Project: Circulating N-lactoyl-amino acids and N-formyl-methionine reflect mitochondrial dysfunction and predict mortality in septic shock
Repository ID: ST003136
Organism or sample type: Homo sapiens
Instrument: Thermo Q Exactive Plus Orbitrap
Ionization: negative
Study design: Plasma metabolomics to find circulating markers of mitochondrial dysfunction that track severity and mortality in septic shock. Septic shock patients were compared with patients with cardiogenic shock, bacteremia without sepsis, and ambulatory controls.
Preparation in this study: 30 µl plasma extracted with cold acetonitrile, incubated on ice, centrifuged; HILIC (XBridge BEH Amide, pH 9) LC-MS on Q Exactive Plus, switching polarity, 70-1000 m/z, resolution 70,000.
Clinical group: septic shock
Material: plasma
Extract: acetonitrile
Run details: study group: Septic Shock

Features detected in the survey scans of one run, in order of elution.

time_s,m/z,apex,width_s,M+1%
87,291.125,9.6e5,5,-
87,223.134,7.8e5,5,-
87,225.070,7.0e5,5,22
87,583.256,5.3e5,5,38
87,225.060,4.8e5,5,-
87,573.453,3.6e5,7,35
87,329.176,3.6e5,5,-
87,278.148,3.1e5,3,-
87,126.910,2.8e5,5,-
87,575.469,2.7e5,7,-
87,231.052,2.2e5,6,-
87,359.187,2.2e5,5,-
87,207.012,2.1e5,5,-
87,126.952,2.0e5,5,-
87,258.044,1.8e5,6,-
87,428.289,1.8e5,6,-
87,352.286,1.6e5,5,-
87,431.317,1.6e5,5,-
87,257.212,1.5e5,8,-
87,579.226,1.5e5,5,-
89,450.298,6.9e5,6,25
89,344.108,6.4e5,6,-
89,338.270,6.1e5,6,-
89,219.139,5.4e5,6,-
89,394.235,4.8e5,5,-
89,398.266,4.6e5,5,-
89,149.134,4.4e5,7,-
89,312.823,4.0e5,66,-
89,291.197,3.8e5,6,-
89,243.078,3.5e5,5,-
89,224.804,2.7e5,5,-
89,185.082,1.7e5,6,-
89,324.254,1.4e5,7,-
89,188.002,1.3e5,6,-
89,253.181,9.0e4,8,-
90,73.030,9.8e5,35,-
90,366.204,8.7e5,6,-
90,866.591,8.7e5,6,41
90,421.224,8.6e5,6,20
90,452.313,8.5e5,6,24
90,424.282,7.7e5,5,-
90,209.118,7.5e5,7,-
90,864.576,7.3e5,5,52
90,370.235,6.5e5,5,-
90,852.613,4.5e5,7,61
90,123.902,4.1e5,12,-
90,408.214,4.1e5,6,-
90,376.097,3.8e5,7,-
90,375.203,3.0e5,7,-
90,142.051,2.8e5,9,-
90,251.012,2.3e5,8,-
90,826.598,2.2e5,6,-
90,454.329,2.1e5,7,-
90,301.238,1.9e5,8,-
90,206.997,1.4e5,8,-
90,331.192,1.4e5,5,-
90,165.128,1.2e5,5,-
90,203.082,1.2e5,7,-
90,473.364,1.1e5,8,-
90,79.957,1.0e5,5,-
90,571.437,8.2e4,5,-
91,354.204,9.6e5,6,14
91,200.039,7.9e5,7,-
91,312.255,5.1e5,7,-
91,175.051,3.2e5,7,-
91,336.255,2.5e5,7,-
91,102.064,2.5e5,16,-
91,197.130,2.1e5,5,-
91,420.213,2.0e5,7,-
91,296.223,1.8e5,5,-
91,163.113,1.7e5,7,-
91,382.296,1.6e5,9,-
91,851.594,1.5e5,7,-
92,593.479,9.9e5,7,29
92,368.281,9.6e5,5,19
92,171.055,9.3e5,6,-
92,236.106,9.1e5,5,-
92,364.188,8.9e5,6,21
92,287.223,8.8e5,7,17
92,243.197,8.2e5,12,16
92,748.528,8.2e5,5,38
92,762.508,7.9e5,5,-
92,191.046,5.9e5,8,-
92,310.239,5.8e5,6,-
92,87.045,5.6e5,41,-
92,559.379,4.5e5,5,-
92,595.495,4.5e5,9,40
92,125.023,4.4e5,10,-
92,591.463,4.1e5,8,29
92,265.181,4.1e5,9,-
92,774.544,3.8e5,5,-
92,227.166,3.5e5,8,-
92,746.513,3.5e5,5,-
92,722.513,3.5e5,5,-
92,309.171,3.4e5,7,-
92,147.118,3.3e5,6,-
92,827.594,3.3e5,8,52
92,220.147,2.8e5,6,-
92,285.207,2.8e5,10,-
92,772.528,2.6e5,5,50
